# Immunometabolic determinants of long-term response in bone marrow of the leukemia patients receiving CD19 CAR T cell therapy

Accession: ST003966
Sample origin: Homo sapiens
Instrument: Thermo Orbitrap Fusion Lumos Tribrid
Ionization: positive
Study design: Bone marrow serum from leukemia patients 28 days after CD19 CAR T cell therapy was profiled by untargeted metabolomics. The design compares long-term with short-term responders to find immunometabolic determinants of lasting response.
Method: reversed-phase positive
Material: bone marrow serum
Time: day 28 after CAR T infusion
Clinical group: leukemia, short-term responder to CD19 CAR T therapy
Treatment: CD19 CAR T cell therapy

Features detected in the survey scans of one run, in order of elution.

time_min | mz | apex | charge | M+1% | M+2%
11.64 | 190.9988 | 1.6e6 | - | - | -
11.64 | 190.0009 | 1.1e6 | - | - | -
11.64 | 508.2801 | 8.6e5 | - | - | -
11.64 | 547.4347 | 8.3e5 | - | - | -
11.64 | 285.9089 | 6.9e5 | - | - | -
11.65 | 359.3156 | 4.9e6 | - | - | -
11.65 | 566.4297 | 4.0e6 | - | - | -
11.65 | 739.6059 | 2.8e6 | 1 | 58 | -
11.65 | 746.0840 | 1.9e6 | 2 | 113 | -
11.65 | 175.9547 | 1.5e6 | - | - | -
11.65 | 774.5414 | 1.2e6 | - | - | -
11.65 | 267.2683 | 1.0e6 | - | - | -
11.65 | 174.9567 | 6.3e5 | - | - | -
11.65 | 457.2604 | 5.8e5 | - | - | -
11.66 | 122.0964 | 4.2e6 | - | - | -
11.66 | 503.4086 | 1.1e6 | 1 | 49 | -
11.66 | 521.4198 | 1.1e6 | - | - | -
11.66 | 523.4356 | 9.3e5 | - | - | -
11.66 | 685.4356 | 8.2e5 | - | - | -
11.66 | 747.5903 | 8.1e5 | - | - | -
11.66 | 610.5042 | 7.7e5 | - | - | -
11.66 | 543.4023 | 6.8e5 | - | - | -
11.66 | 505.4248 | 6.8e5 | - | - | -
11.66 | 576.4702 | 6.1e5 | - | - | -
11.67 | 284.2949 | 3.4e6 | 1 | 18 | -
11.67 | 615.4594 | 2.7e6 | 1 | 43 | -
11.67 | 762.5910 | 6.7e5 | - | - | -
11.68 | 371.1012 | 3.6e6 | 1 | 30 | -
11.68 | 111.0917 | 1.9e6 | - | - | -
11.68 | 593.4766 | 1.3e6 | - | - | -
11.68 | 223.0638 | 1.0e6 | - | - | -
11.69 | 355.0700 | 3.6e6 | 1 | 31 | -
11.69 | 445.1200 | 1.5e6 | 1 | 44 | -
11.69 | 429.0890 | 8.0e5 | - | - | -
11.70 | 575.4668 | 1.5e6 | - | - | -
11.70 | 310.3107 | 7.5e5 | - | - | -
11.70 | 361.2415 | 6.0e5 | - | - | -
11.71 | 613.5228 | 6.2e5 | - | - | -
11.71 | 594.4801 | 6.2e5 | - | - | -
11.72 | 578.4859 | 1.2e6 | - | - | -
11.72 | 832.5808 | 8.0e5 | - | - | -
11.73 | 595.4932 | 2.1e6 | 1 | 36 | -
11.73 | 537.1916 | 1.4e6 | 1 | 43 | -
11.73 | 641.5545 | 6.3e5 | - | - | -
11.74 | 330.2276 | 1.4e6 | - | - | -
11.74 | 498.4517 | 6.0e5 | - | - | -
11.75 | 526.4828 | 1.1e6 | - | - | -
11.75 | 203.2199 | 5.9e5 | - | - | -
11.76 | 577.4825 | 2.9e6 | - | - | -
11.76 | 640.5507 | 1.2e6 | - | - | -
11.76 | 652.4122 | 8.8e5 | 1 | 47 | -
11.76 | 569.4175 | 7.5e5 | - | - | -
11.77 | 612.5196 | 1.7e6 | - | - | -
11.77 | 559.4718 | 1.4e6 | 1 | 41 | -
11.77 | 435.3470 | 6.8e5 | - | - | -
11.78 | 279.2318 | 1.3e6 | - | - | -
11.79 | 297.2426 | 5.8e5 | - | - | -
11.80 | 178.2879 | 1.7e6 | - | - | -
11.80 | 557.4564 | 7.8e5 | - | - | -
11.83 | 111.5218 | 1.2e6 | - | - | -
11.83 | 145.9855 | 6.7e5 | - | - | -
11.84 | 512.2857 | 8.5e5 | - | - | -
11.86 | 178.2878 | 1.8e6 | - | - | -
11.86 | 350.3265 | 7.3e5 | - | - | -
11.87 | 778.2112 | 5.7e5 | - | - | -
11.91 | 1194.8157 | 2.0e6 | 1 | 94 | 42
11.91 | 432.2956 | 1.4e6 | - | - | -
11.91 | 199.1692 | 6.3e5 | - | - | -
11.91 | 519.4021 | 1.6e6 | - | - | -
11.91 | 444.2957 | 1.4e6 | - | - | -
11.91 | 266.1655 | 8.1e5 | - | - | -
11.92 | 421.2622 | 6.2e5 | - | - | -
11.92 | 542.4779 | 6.0e5 | - | - | -
11.93 | 473.3179 | 2.8e6 | - | - | -
11.93 | 518.3751 | 1.6e6 | - | - | -
11.93 | 591.4598 | 1.3e6 | - | - | -
11.93 | 423.2519 | 1.1e6 | - | - | -
11.93 | 495.2568 | 6.0e5 | - | - | -
11.94 | 800.3438 | 6.8e5 | 1 | 67 | -
11.94 | 425.2512 | 6.3e5 | - | - | -
11.95 | 934.6396 | 2.4e6 | 1 | 55 | -
11.95 | 560.3429 | 6.2e5 | - | - | -
11.95 | 407.2046 | 6.0e5 | - | - | -
11.95 | 372.2744 | 5.9e5 | - | - | -
11.96 | 670.4395 | 1.4e6 | 1 | 46 | -
11.96 | 625.3818 | 1.3e6 | 1 | 45 | -
11.97 | 103.9555 | 7.3e5 | - | - | -
11.98 | 536.1653 | 1.4e6 | 1 | 39 | -
12.01 | 459.3024 | 3.6e6 | 1 | 27 | -
12.01 | 476.3254 | 1.2e6 | - | - | -
12.02 | 261.1310 | 5.8e5 | - | - | -
12.05 | 534.3703 | 2.0e6 | 1 | 30 | -
12.05 | 178.2892 | 2.0e6 | - | - | -
12.05 | 489.3128 | 1.9e6 | - | - | -
12.06 | 802.5663 | 6.5e5 | 1 | 77 | -
12.06 | 284.1858 | 5.9e5 | - | - | -
12.07 | 774.5384 | 6.7e5 | - | - | -
12.07 | 486.3062 | 6.4e5 | - | - | -
12.07 | 1324.3912 | 6.2e5 | - | - | -
12.07 | 537.1917 | 1.1e6 | 1 | 37 | -
12.07 | 121.9661 | 7.6e5 | - | - | -
12.08 | 100.0111 | 4.8e6 | - | - | -
12.08 | 372.2380 | 1.2e6 | - | - | -
12.09 | 125.0902 | 2.5e6 | - | - | -
12.09 | 281.2475 | 1.2e6 | - | - | -
12.09 | 123.0916 | 5.9e5 | - | - | -
12.10 | 299.2584 | 1.1e6 | - | - | -
12.10 | 128.1069 | 8.1e5 | - | - | -
12.10 | 801.3468 | 6.2e5 | - | - | -
12.12 | 112.0179 | 2.6e6 | - | - | -
12.13 | 614.5352 | 1.4e6 | 1 | 48 | -
12.13 | 642.5665 | 1.2e6 | 1 | 41 | -
12.14 | 684.2026 | 1.2e6 | 1 | 61 | 48
12.14 | 797.4891 | 1.1e6 | 1 | 52 | -
12.14 | 597.5085 | 6.2e5 | - | - | -
12.16 | 126.1025 | 1.1e6 | - | - | -
12.16 | 110.0713 | 9.8e5 | - | - | -
12.16 | 166.0975 | 7.0e5 | - | - | -
12.18 | 510.4879 | 1.1e6 | 1 | 39 | -
12.19 | 465.4300 | 7.1e5 | - | - | -
12.20 | 178.2863 | 1.3e6 | - | - | -
12.20 | 324.3261 | 6.5e5 | - | - | -
12.21 | 575.4666 | 1.2e6 | 1 | 41 | -
12.21 | 592.4940 | 6.6e5 | - | - | -
12.22 | 597.4490 | 1.6e6 | 1 | 33 | -
12.25 | 1342.9240 | 9.3e5 | 1 | 114 | 59
12.26 | 111.0202 | 4.3e6 | - | - | -
12.26 | 736.5426 | 4.0e6 | 1 | 47 | 14
12.26 | 730.2447 | 3.1e6 | 1 | 66 | 49
12.26 | 924.2690 | 2.6e6 | 1 | 87 | 69
12.26 | 355.0699 | 1.4e6 | - | - | -
12.26 | 878.2816 | 1.3e6 | - | - | -
12.26 | 879.2825 | 1.3e6 | 1 | 81 | 34
12.26 | 371.1013 | 7.8e5 | - | - | -
12.26 | 445.1204 | 7.4e5 | - | - | -
12.26 | 552.3326 | 6.9e5 | - | - | -
12.27 | 178.2896 | 2.0e6 | - | - | -
12.27 | 1370.9553 | 1.8e6 | 1 | 96 | 38
12.27 | 495.2653 | 1.3e6 | 1 | 30 | -
12.27 | 429.0888 | 1.1e6 | - | - | -
12.27 | 721.5072 | 8.7e5 | 1 | 61 | -
12.27 | 926.6051 | 8.3e5 | 1 | 78 | -
12.28 | 706.4958 | 3.9e6 | 1 | 59 | -
12.28 | 952.3002 | 9.1e5 | 1 | 73 | 84
12.28 | 659.4823 | 8.9e5 | 2 | 51 | -
12.28 | 763.5166 | 5.9e5 | - | - | -
12.28 | 111.0917 | 5.9e5 | - | - | -
12.28 | 551.3283 | 2.0e6 | - | - | -
12.28 | 615.4561 | 1.0e6 | 2 | 72 | -
12.28 | 637.4683 | 9.8e5 | 2 | 56 | -
12.28 | 126.1026 | 6.7e5 | - | - | -
12.29 | 593.4422 | 9.3e5 | 2 | 75 | -
12.30 | 430.3802 | 2.6e6 | 1 | 33 | -
12.30 | 429.3729 | 1.4e6 | - | - | -
12.31 | 549.4160 | 9.6e5 | 2 | 63 | -
12.31 | 571.4293 | 8.1e5 | 2 | 75 | -
12.33 | 527.4026 | 7.4e5 | - | - | -
12.39 | 217.1047 | 1.2e6 | - | - | -
12.40 | 321.3152 | 6.0e5 | - | - | -
12.41 | 586.4378 | 7.8e5 | 1 | 35 | -
12.41 | 630.1908 | 6.1e5 | - | - | -
12.42 | 579.4980 | 7.9e5 | 1 | 39 | -
12.44 | 123.0804 | 4.3e6 | - | - | -
12.44 | 535.1760 | 6.8e5 | - | - | -
12.47 | 568.5299 | 5.8e5 | 1 | 45 | -
12.50 | 832.8480 | 9.1e5 | - | - | -
12.51 | 178.2902 | 1.4e6 | - | - | -
12.51 | 391.2519 | 6.5e5 | - | - | -
12.56 | 538.5387 | 3.1e6 | 1 | 20 | -
12.56 | 363.2202 | 6.3e5 | - | - | -
12.58 | 582.5933 | 9.6e5 | 1 | 52 | -
12.60 | 282.2792 | 8.0e5 | - | - | -
12.61 | 461.2932 | 6.1e5 | - | - | -
12.61 | 559.5171 | 1.4e6 | 1 | 44 | -
12.62 | 178.2875 | 1.8e6 | - | - | -
12.62 | 1323.3939 | 6.2e5 | - | - | -
12.65 | 163.1117 | 5.9e5 | - | - | -
12.66 | 378.2123 | 1.5e6 | - | - | -
12.66 | 323.1843 | 7.6e5 | - | - | -
12.66 | 332.1705 | 6.7e5 | - | - | -
12.66 | 478.2647 | 6.0e5 | - | - | -
12.66 | 490.2634 | 5.8e5 | - | - | -
12.67 | 325.1258 | 8.5e5 | - | - | -
12.67 | 415.2114 | 6.2e5 | - | - | -
12.67 | 251.1642 | 5.9e5 | - | - | -
12.68 | 1295.3631 | 2.1e6 | 1 | 112 | 80
12.68 | 1221.3442 | 1.0e6 | - | - | -
12.68 | 1149.3230 | 9.1e5 | 1 | 91 | -
12.68 | 492.2805 | 9.1e5 | - | - | -
12.68 | 441.2098 | 7.9e5 | - | - | -
12.68 | 484.2550 | 7.9e5 | - | - | -
12.68 | 1299.3581 | 7.3e5 | - | - | -
12.68 | 809.7722 | 7.0e5 | - | - | -
12.68 | 800.3436 | 6.9e5 | 1 | 71 | -
12.69 | 178.2894 | 3.1e6 | - | - | -
12.69 | 453.2097 | 9.1e5 | - | - | -
12.69 | 599.4648 | 8.5e5 | 1 | 57 | -
12.69 | 395.1677 | 8.3e5 | - | - | -
12.69 | 575.4646 | 8.2e5 | - | - | -
12.69 | 115.0753 | 8.0e5 | - | - | -
